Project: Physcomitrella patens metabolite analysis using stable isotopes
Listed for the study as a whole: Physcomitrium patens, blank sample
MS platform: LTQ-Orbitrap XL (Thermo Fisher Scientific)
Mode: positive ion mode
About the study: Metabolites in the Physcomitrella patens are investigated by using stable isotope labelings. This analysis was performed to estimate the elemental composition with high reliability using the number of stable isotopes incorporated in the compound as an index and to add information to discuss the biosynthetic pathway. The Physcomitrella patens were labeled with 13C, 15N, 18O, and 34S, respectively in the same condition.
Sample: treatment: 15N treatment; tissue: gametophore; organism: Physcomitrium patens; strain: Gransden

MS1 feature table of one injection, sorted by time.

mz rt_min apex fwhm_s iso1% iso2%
681.270 24.13 1.4e5 8 39 -
379.168 24.15 1.1e6 8 18 -
389.158 24.15 9.3e5 8 16 -
366.176 24.15 3.2e5 6 - -
333.191 24.15 2.8e5 11 10 -
454.328 24.15 2.5e5 8 - -
416.192 24.15 1.9e5 8 20 -
553.286 24.15 1.9e5 12 21 -
353.123 24.18 2.1e5 11 - -
553.301 24.20 3.2e5 6 43 -
461.202 24.20 3.1e5 8 - -
443.191 24.20 3.1e5 8 20 -
654.257 24.20 3.0e5 25 - -
435.186 24.20 2.8e5 10 - -
297.087 24.20 2.6e5 8 - -
320.635 24.20 1.4e5 9 - -
417.176 24.23 6.0e5 8 21 -
318.139 24.23 2.9e5 8 34 -
221.094 24.23 1.6e5 11 - -
421.207 24.26 2.0e5 8 - -
1125.232 24.28 5.3e5 12 - -
505.314 24.28 5.1e5 16 29 -
453.248 24.28 4.9e5 8 22 -
1125.033 24.28 3.6e5 10 - -
1125.431 24.31 7.5e5 13 - -
1111.824 24.31 2.5e5 15 22 -
481.228 24.31 2.3e5 8 26 -
1111.624 24.31 2.2e5 17 31 -
1124.634 24.31 1.7e5 12 - -
463.218 24.31 1.7e5 8 - -
643.254 24.31 1.6e5 15 33 -
433.171 24.34 3.5e5 10 - -
494.252 24.34 3.2e5 7 - -
1111.424 24.34 2.7e5 10 43 -
1124.833 24.34 2.1e5 12 - -
1111.224 24.34 2.1e5 12 79 -
315.157 24.34 2.1e5 10 17 -
495.249 24.34 2.0e5 8 26 -
1111.025 24.34 1.9e5 7 106 -
435.166 24.34 1.9e5 12 39 -
468.208 24.34 1.7e5 10 23 -
203.128 24.34 1.5e5 8 - -
382.171 24.34 1.5e5 8 - -
235.086 24.34 1.4e5 10 - -
427.209 24.37 4.7e5 10 22 -
641.338 24.37 1.7e5 9 27 -
617.261 24.40 3.3e5 12 39 -
653.238 24.40 2.8e5 10 35 -
1091.431 24.40 1.9e5 18 65 -
1087.443 24.40 1.7e5 9 71 -
1216.665 24.40 1.6e5 9 - -
649.251 24.40 1.5e5 12 37 -
1216.466 24.40 1.4e5 10 27 -
450.187 24.43 4.4e5 10 - -
903.355 24.43 3.6e5 7 - -
904.353 24.43 3.4e5 7 - -
581.254 24.43 2.5e5 10 36 -
313.118 24.43 2.4e5 10 14 -
311.102 24.43 2.3e5 10 - -
498.236 24.43 1.6e5 10 - -
887.339 24.43 1.5e5 7 65 -
470.205 24.43 1.4e5 8 - -
679.304 24.45 1.9e5 7 30 -
553.286 24.48 4.6e5 8 27 -
202.144 24.48 1.7e5 8 - -
787.324 24.48 1.4e5 10 45 -
753.304 24.54 2.0e5 10 46 -
237.089 24.54 1.4e5 11 - -
505.314 24.56 5.4e5 11 25 -
267.159 24.56 3.0e5 9 - -
429.212 24.56 2.9e5 8 21 -
478.265 24.56 2.7e5 8 30 -
447.223 24.56 1.8e5 6 - -
498.218 24.56 1.7e5 8 - -
463.181 24.56 1.6e5 8 22 -
1099.491 24.56 1.4e5 8 56 -
445.171 24.59 1.5e5 8 - -
639.228 24.62 2.5e5 12 - -
305.173 24.64 1.0e6 9 16 -
318.641 24.64 3.0e5 20 - -
563.296 24.67 9.6e5 11 25 4
635.293 24.67 1.9e5 14 31 -
443.191 24.69 5.2e5 8 25 -
207.102 24.69 4.0e5 8 14 -
225.112 24.69 3.8e5 8 - -
461.202 24.69 2.0e5 8 - -
318.139 24.72 7.6e5 19 - -
404.192 24.72 4.1e5 9 - -
319.635 24.72 3.3e5 17 - -
1025.418 24.72 1.5e5 8 61 -
642.268 24.74 5.4e5 29 11 -
641.239 24.74 2.7e5 9 36 -
638.279 24.74 2.3e5 26 - -
639.296 24.74 1.5e5 14 39 -
483.223 24.77 4.2e5 9 26 -
449.174 24.77 3.2e5 9 22 -
521.202 24.77 2.6e5 8 25 -
367.606 24.77 2.3e5 17 43 -
464.213 24.77 2.2e5 9 - -
595.233 24.77 1.7e5 11 36 -
